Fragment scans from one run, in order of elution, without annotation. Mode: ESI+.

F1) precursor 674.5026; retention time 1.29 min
strong (>30%): 483.2412 531.2454 542.3193 590.3210 630.4767 674.5026
medium (5-30%): 133.0838 337.2705 459.2730 481.1970 483.2626 503.3065 526.2933 537.1907 542.4185 590.4266 640.2225 640.2820

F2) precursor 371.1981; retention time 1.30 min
strong (>30%): 274.2708 371.1936
medium (5-30%): 59.0632 133.0641 159.0169 215.0799 249.1116 256.2633
weak (<5%): 57.0702 131.0891

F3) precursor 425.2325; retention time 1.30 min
strong (>30%): 133.0632 144.1003 425.2292
medium (5-30%): 85.0293 125.0947 157.0499 177.1335

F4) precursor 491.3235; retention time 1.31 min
strong (>30%): 424.3414 425.3441 491.3197
medium (5-30%): 133.0633 135.0789 141.0896 144.1002 184.0727 291.1541
weak (<5%): 59.0638 124.9984 177.1298 274.2667 378.3251 407.3123 424.3929 431.1795

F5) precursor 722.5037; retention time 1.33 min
strong (>30%): 507.2466 558.2930 566.3175 722.4992
medium (5-30%): 494.3243 705.4744
weak (<5%): 133.0839 177.1098 291.2332 499.2176 617.1749

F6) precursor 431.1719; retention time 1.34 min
strong (>30%): 431.1722
medium (5-30%): 57.0704 59.0652 418.3046
weak (<5%): 307.2579 418.2945

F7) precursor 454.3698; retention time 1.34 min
strong (>30%): 133.0862 418.3017 431.1694 454.3724
medium (5-30%): 271.2003 271.2276 283.1692 283.1816 437.3397
weak (<5%): 159.0779 418.3263

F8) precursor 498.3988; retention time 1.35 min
strong (>30%): 184.0724 337.2730 478.2903 482.3208
medium (5-30%): 133.0859 177.1102 283.1731 299.2543 306.2825 327.2009 418.3095 431.1676 454.3719 460.2801 464.3099 478.3161 481.3818 498.4011

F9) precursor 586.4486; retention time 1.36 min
strong (>30%): 184.0719 520.3370 582.2899
medium (5-30%): 502.3246 523.2227 586.4475
weak (<5%): 337.2721

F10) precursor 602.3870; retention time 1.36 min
strong (>30%): 520.3361 582.2922
medium (5-30%): 184.0718 502.3265 523.2249 544.3339 586.4464
weak (<5%): 337.2709 415.2511 526.3304 602.3806

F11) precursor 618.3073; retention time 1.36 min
strong (>30%): 184.0727 520.3394 544.3364 618.3070
medium (5-30%): 415.2513 502.3263 523.2228 558.2840 582.2949 586.4522 602.3201 602.3834
weak (<5%): 104.1061 337.2719 473.1915 502.2523 526.3251 569.4294

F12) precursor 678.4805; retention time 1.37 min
strong (>30%): 520.3353 544.3364 582.2915 618.3082 634.4474 678.4744
medium (5-30%): 133.0860 184.0724 247.2030 291.2327 502.2592 502.3300 558.2784 569.4199 586.4476 602.3238 602.3934 617.4318

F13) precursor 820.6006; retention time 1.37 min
strong (>30%): 520.3376 544.3375 618.3058 634.4483 678.4711 820.5955
medium (5-30%): 133.0831 177.1098 184.0723 502.3268 542.3191 558.2833 582.2923 586.4498 602.3362 617.4187 635.3806 661.4482

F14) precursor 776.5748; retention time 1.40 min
strong (>30%): 544.3367 776.5693
medium (5-30%): 184.0721 591.3550
weak (<5%): 133.0849 177.1106 485.2491 526.3256 759.5415

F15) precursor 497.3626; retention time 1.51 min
strong (>30%): 184.0726
medium (5-30%): 149.0219 185.0758
weak (<5%): 124.9984 433.3675 469.3888 479.3343

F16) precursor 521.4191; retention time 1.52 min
strong (>30%): 184.0726
medium (5-30%): 104.1070 185.0760 497.3416 502.3274 503.3316 518.3210
weak (<5%): 105.1095 124.9996 258.1113 337.2747 459.2469 519.6819 521.4147

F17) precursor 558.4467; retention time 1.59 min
strong (>30%): 558.4458
medium (5-30%): 133.0853 372.2299 373.2318 499.2204 523.4261 541.4255
weak (<5%): 89.0597 134.0887 135.0899 177.1114 178.1154 179.1172 281.2445 299.2560 317.2692 371.2265 505.4192

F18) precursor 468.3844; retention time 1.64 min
strong (>30%): 283.1753 468.3891
medium (5-30%): 89.0608 133.0861 177.1116 451.3624
weak (<5%): 195.1223 239.1481

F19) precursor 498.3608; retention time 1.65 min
strong (>30%): 184.0736 496.3389
medium (5-30%): 104.1080 125.0005 185.0766 186.0779 313.2734 478.3271 480.3346
weak (<5%): 105.1110 419.2556

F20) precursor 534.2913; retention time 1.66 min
strong (>30%): 512.4141 534.2943
medium (5-30%): 327.2014 475.2212 495.3885
weak (<5%): 104.1080 133.0859 177.1122 498.3449

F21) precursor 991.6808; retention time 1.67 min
strong (>30%): 991.6712
medium (5-30%): 496.3399 534.2958
weak (<5%): 184.0734 475.2220 478.3303 512.4154 599.4375 988.4836

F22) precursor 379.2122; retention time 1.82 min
strong (>30%): 337.2047 341.2652
medium (5-30%): 319.1932 341.1860
weak (<5%): 119.0288 127.0829 294.9896 355.2144 379.2168

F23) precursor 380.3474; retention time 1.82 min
strong (>30%): 195.1218 363.3096
medium (5-30%): 89.0602 133.0852 177.1116 319.1933 337.2042 341.2649
weak (<5%): 151.0963 320.1955 338.2071

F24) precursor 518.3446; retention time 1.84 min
strong (>30%): 429.3173 459.2473
medium (5-30%): 104.1071 146.9810 313.2728 339.2892 480.3066
weak (<5%): 363.3102 380.3364 462.2957

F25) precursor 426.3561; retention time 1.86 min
strong (>30%): 151.0943 426.3560
medium (5-30%): 85.0293 133.0848 298.2733 319.2836 321.2274 336.3173 367.2803
weak (<5%): 60.0824 121.0995 134.0948 135.1157 169.1563 241.1548 319.3127 363.3067

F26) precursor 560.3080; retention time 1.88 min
strong (>30%): 485.2625 544.3363
medium (5-30%): 522.3527 524.3619 532.3357 560.3100
weak (<5%): 146.9803 339.2864 473.2610 501.2354

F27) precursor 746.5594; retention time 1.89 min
strong (>30%): 614.4818 702.5359 746.5624
medium (5-30%): 133.0844 415.2521 503.3049 547.3318
weak (<5%): 177.1110 544.3323 685.5125

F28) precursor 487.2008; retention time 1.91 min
strong (>30%): 487.1993
medium (5-30%): 219.0529 353.1261
weak (<5%): 149.0925 157.0608 189.1528 237.0647 275.1416 427.2901 469.3988

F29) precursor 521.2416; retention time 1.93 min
strong (>30%): 401.1965 487.1990 487.3567
medium (5-30%): 184.0726 213.0514 219.0537 259.0127 353.1255 465.1788 479.2152 503.4076
weak (<5%): 195.0401 461.2334 467.3887 485.3983 503.3286

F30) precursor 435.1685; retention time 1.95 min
strong (>30%): 149.0226 435.1730
medium (5-30%): 117.0062 135.0311 147.0198 151.0926 152.0978 165.0336 165.0546 167.0342 183.0421 184.0733 191.0703 229.0010 320.3096 337.2121 391.2798 415.2258

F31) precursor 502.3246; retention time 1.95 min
strong (>30%): 149.0218 165.0316 229.0039 435.1733 443.2567 502.3253
medium (5-30%): 135.0193 159.0178 167.0314 183.0426 191.0719 279.1561 320.3038 337.2109 337.3238 379.1077 391.2756 391.3160

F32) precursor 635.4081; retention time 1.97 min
strong (>30%): 570.4564 575.4127
medium (5-30%): 371.2269 635.4121
weak (<5%): 553.4295

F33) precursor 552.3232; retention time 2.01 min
strong (>30%): 435.1704 457.2889 480.3435 516.3615
medium (5-30%): 229.0021 327.2906 383.3303 455.1356 491.3698 511.1915 552.3218
weak (<5%): 119.0815 183.0389 339.2881 379.0999 413.2579 478.8024 491.2321

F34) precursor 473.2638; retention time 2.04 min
strong (>30%): 59.0612 151.0914 189.1670 201.1613 205.1203 219.1352 254.2427 259.0105 303.2324 319.2979 336.3239 348.2915 409.1412 412.3902 465.1798
medium (5-30%): 225.0623 235.1499 237.1776

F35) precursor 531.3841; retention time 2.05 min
strong (>30%): 184.0727 510.3555 531.3858
medium (5-30%): 119.0850 327.2889 492.3446
weak (<5%): 124.9985

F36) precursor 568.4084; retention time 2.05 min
strong (>30%): 473.2626 510.3546 532.3364
medium (5-30%): 184.0710 531.3849 553.2535 568.4106
weak (<5%): 327.2888 492.3418

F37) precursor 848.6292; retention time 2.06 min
strong (>30%): 576.3293 614.4825 848.6289
medium (5-30%): 133.0849 177.1104 415.2517 473.2640 510.3536 531.2747 532.3384 635.3879
weak (<5%): 263.1279 397.2025 411.1827 553.2493 576.4171 597.4530 614.3380

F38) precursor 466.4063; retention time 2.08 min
strong (>30%): 239.1486 438.3769 443.3323
medium (5-30%): 421.3499 433.1542 466.4069
weak (<5%): 321.0258 335.2902 352.3199 377.0899 403.3558 431.3510

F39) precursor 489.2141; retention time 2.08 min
strong (>30%): 433.1537 443.3325 487.3593
medium (5-30%): 239.1477 321.0275 377.0909 421.3510 438.3773 466.4076 489.2152
weak (<5%): 147.0198 431.7665

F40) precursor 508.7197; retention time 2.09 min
strong (>30%): 321.0271 377.0895 433.1513 489.2137
medium (5-30%): 147.0197 165.0300 223.0499 271.2054 279.1120 335.1752 437.1446 487.3561 506.2425
weak (<5%): 215.1433 443.3350 491.2123 493.2077 506.3524

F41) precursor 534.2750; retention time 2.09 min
strong (>30%): 433.1522 511.3565
medium (5-30%): 184.0721 185.0752 377.0895 493.3455 534.2715
weak (<5%): 321.0280 455.1348 475.2672 478.2097 489.2142 510.3520 511.1948

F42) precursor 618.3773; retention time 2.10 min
strong (>30%): 531.2706 589.3248 618.3740
medium (5-30%): 88.1128 548.3016
weak (<5%): 263.1271 397.1992

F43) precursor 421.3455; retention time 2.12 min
strong (>30%): 195.1215 377.3234
medium (5-30%): 133.0853 177.1116 394.3563
weak (<5%): 151.0938

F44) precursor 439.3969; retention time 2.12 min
strong (>30%): 133.0850 195.1214 239.1479 240.1518 422.3532
medium (5-30%): 89.0600 134.0887 177.1115 377.3257 394.3508
weak (<5%): 151.0948 178.1150 196.1247 421.3488

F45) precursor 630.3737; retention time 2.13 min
strong (>30%): 327.1995 526.4285
medium (5-30%): 439.3798 509.1815 509.4022 630.3777
weak (<5%): 119.0854 133.0850 177.1116 422.3550 453.1195 526.2159 531.2732

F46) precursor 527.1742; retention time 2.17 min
strong (>30%): 433.1522
medium (5-30%): 133.0852 327.2010 328.2039 464.3128 493.2069 510.1860 510.4046 527.1707
weak (<5%): 134.0892 177.1113 223.0503 321.0266 377.0893 422.3840 454.1188 471.1061

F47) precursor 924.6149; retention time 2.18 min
strong (>30%): 195.1218 377.3253 394.3511 433.1536 527.4321
medium (5-30%): 327.1993 328.2034 493.2124 510.1848 510.4066 527.1700 924.6176
weak (<5%): 377.0857 454.1226 464.3381 471.1145 526.4348 531.2686

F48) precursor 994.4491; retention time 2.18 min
strong (>30%): 377.3242 394.3513 433.1528 489.2140 506.2406 994.4465
medium (5-30%): 195.1215 377.0887 510.1868 527.1698 527.4316 865.3001 921.3593 924.6105 977.4179
weak (<5%): 327.1985 493.2126 531.2736

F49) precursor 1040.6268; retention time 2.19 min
strong (>30%): 510.3542
medium (5-30%): 433.1528 489.2148 506.2419 994.4492 1040.6184
weak (<5%): 377.0903 377.3240 394.3511 527.4333 553.2537 865.2977 921.3578 977.4232

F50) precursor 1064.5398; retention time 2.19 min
strong (>30%): 510.3531
medium (5-30%): 489.2138 531.2710 576.3301 1040.6184
weak (<5%): 433.1540 492.3420 506.2440 532.3403 533.3385 534.3442 553.2546 994.4482

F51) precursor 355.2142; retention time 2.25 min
strong (>30%): 301.2095 313.2023 331.2151 335.2941 352.3205
medium (5-30%): 151.0928 152.1004 175.1452 274.2734 295.1944 300.3007 307.2971 317.2901 355.2176
weak (<5%): 56.9677 131.0856 334.2300 353.2488

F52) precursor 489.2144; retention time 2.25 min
strong (>30%): 355.2801 443.3332
medium (5-30%): 301.2115 313.2026 321.0273 331.2137 377.0892 433.1523 489.2145
weak (<5%): 147.0193 335.2932 352.3205

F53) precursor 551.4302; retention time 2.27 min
strong (>30%): 531.2737
medium (5-30%): 119.0850 133.0635 263.1264 397.2001 411.1795 548.2982
weak (<5%): 307.1176 313.2016 331.2142 534.2866 551.4358

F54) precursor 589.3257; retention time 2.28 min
strong (>30%): 531.2726 589.3264
medium (5-30%): 59.0624 548.2994 569.2267
weak (<5%): 263.1277 313.2034 331.2151 397.2010 411.1779 511.1997 534.2816 546.3477 547.2743 551.4327 569.4188

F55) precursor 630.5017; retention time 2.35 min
strong (>30%): 584.4716 630.5029
medium (5-30%): 371.2263 416.2569 417.2585 559.4698 577.4823 595.4316 595.4899
weak (<5%): 133.0853 134.0888 177.1116 415.2530 560.4728 567.4499 595.3572

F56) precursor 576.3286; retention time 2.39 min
strong (>30%): 327.2007 531.2731 540.4460 576.3309
medium (5-30%): 119.0851 133.0643 263.1273 397.1996 523.4201
weak (<5%): 177.1110 307.1171 411.1794

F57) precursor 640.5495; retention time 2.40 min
strong (>30%): 531.2730 540.4440 576.3304 640.5487
medium (5-30%): 263.1268 279.2296 397.1998 411.1780 559.4689 577.4809
weak (<5%): 307.1177 327.2002 523.4199 576.4266 576.4708 595.4902 623.2949

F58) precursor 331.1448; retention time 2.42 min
strong (>30%): 220.1224 235.1432 311.2533 331.1435
medium (5-30%): 119.0847 129.0679 149.0201 205.1007 234.1850 236.1296 251.1377 276.1929 310.2674 311.1475 311.2153
weak (<5%): 147.0786 311.2863 314.1627

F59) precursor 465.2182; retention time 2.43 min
strong (>30%): 149.0221 220.1233 235.1479 311.2541 331.1450
medium (5-30%): 119.0854 167.0325 191.0700 209.0763 223.1483 236.1180 279.1542 391.2851 391.3112 391.3526
weak (<5%): 205.1000 225.0664 234.1370

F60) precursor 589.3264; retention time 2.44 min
strong (>30%): 545.4009
medium (5-30%): 589.3245
weak (<5%): 59.0620 331.1463

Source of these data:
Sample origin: Homo sapiens
Material: plasma
Data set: Metabolomics Workbench ST000668 - GNPS - Diet manipulation on the lipidome
Repository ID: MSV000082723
